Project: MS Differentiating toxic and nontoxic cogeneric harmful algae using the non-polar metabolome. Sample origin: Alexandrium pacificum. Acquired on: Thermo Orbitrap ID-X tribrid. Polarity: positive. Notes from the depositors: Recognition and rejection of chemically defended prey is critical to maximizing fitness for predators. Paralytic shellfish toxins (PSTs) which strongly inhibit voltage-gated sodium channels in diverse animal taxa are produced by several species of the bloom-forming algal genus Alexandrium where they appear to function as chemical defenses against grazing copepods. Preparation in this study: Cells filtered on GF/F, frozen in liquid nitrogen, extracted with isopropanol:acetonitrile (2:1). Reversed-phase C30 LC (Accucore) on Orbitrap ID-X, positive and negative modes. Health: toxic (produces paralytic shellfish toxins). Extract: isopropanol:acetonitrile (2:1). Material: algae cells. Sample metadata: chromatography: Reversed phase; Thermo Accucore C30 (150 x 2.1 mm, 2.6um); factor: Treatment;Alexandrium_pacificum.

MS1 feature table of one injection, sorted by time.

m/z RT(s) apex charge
272.186 51 3.2e6 -
219.138 51 2.9e6 -
416.228 51 2.9e6 1
388.197 51 1.6e6 -
490.265 51 1.5e6 -
193.122 51 1.5e6 -
502.265 51 1.4e6 -
177.127 51 1.4e6 -
476.249 51 1.2e6 -
284.186 51 1.2e6 -
359.206 51 1.1e6 -
462.233 51 1.1e6 -
237.112 51 1.1e6 -
179.107 51 1.0e6 -
413.217 51 9.2e5 -
262.165 51 9.1e5 -
197.117 51 8.9e5 -
263.128 51 8.5e5 -
267.123 51 8.4e5 -
167.107 51 8.0e5 -
307.154 51 7.8e5 -
399.201 51 7.6e5 -
320.170 51 7.2e5 -
259.154 51 6.8e5 -
400.197 51 6.8e5 -
321.170 51 6.5e5 -
518.260 51 5.8e5 -
345.191 51 5.3e5 -
404.228 51 4.1e6 1
237.149 51 3.7e6 -
239.128 51 3.0e6 1
301.165 51 2.8e6 1
448.254 51 2.6e6 1
311.185 51 2.5e6 1
313.165 51 2.5e6 1
256.154 51 1.9e6 -
369.191 51 1.8e6 -
290.196 51 1.4e6 -
169.086 51 1.3e6 -
235.133 51 1.3e6 -
211.133 51 1.2e6 -
378.249 51 1.2e6 -
270.170 51 1.1e6 -
326.196 51 1.1e6 -
181.122 51 9.7e5 -
293.175 51 9.6e5 -
293.138 51 9.5e5 -
175.112 51 9.0e5 -
410.275 51 8.8e5 -
187.112 51 8.7e5 -
215.128 51 8.2e5 -
289.184 51 7.3e5 -
161.096 51 6.7e5 -
284.157 51 6.7e5 -
427.233 51 6.5e5 -
470.238 51 6.5e5 -
171.102 51 6.3e5 -
201.127 51 5.6e5 -
354.191 51 5.6e5 -
153.091 51 5.4e5 -
165.091 51 5.4e5 -
320.207 52 3.9e6 1
430.243 52 3.6e6 1
400.233 52 3.4e6 1
253.143 52 3.1e6 -
402.212 52 2.8e6 1
460.254 52 2.8e6 1
341.196 52 2.5e6 1
462.270 52 2.5e6 -
342.191 52 2.4e6 -
267.159 52 2.3e6 -
406.243 52 1.9e6 -
504.280 52 1.9e6 -
339.180 52 1.9e6 -
450.270 52 1.9e6 -
325.165 52 1.8e6 -
357.191 52 1.7e6 -
516.280 52 1.5e6 1
309.170 52 1.4e6 -
306.191 52 1.4e6 -
298.201 52 1.4e6 -
383.206 52 1.4e6 -
442.244 52 1.3e6 -
229.143 52 1.3e6 -
273.170 52 1.3e6 -
532.275 52 1.2e6 -
249.149 52 9.7e5 -
478.265 52 9.0e5 -
520.275 52 8.7e5 -
484.254 52 8.3e5 -
422.275 52 7.1e5 -
365.195 52 7.0e5 -
199.133 52 6.7e5 -
576.301 52 6.7e5 -
368.207 52 6.6e5 -
464.249 52 6.5e5 -
514.265 52 6.4e5 -
474.233 52 6.3e5 -
287.185 52 5.9e5 -
578.317 52 5.6e5 -
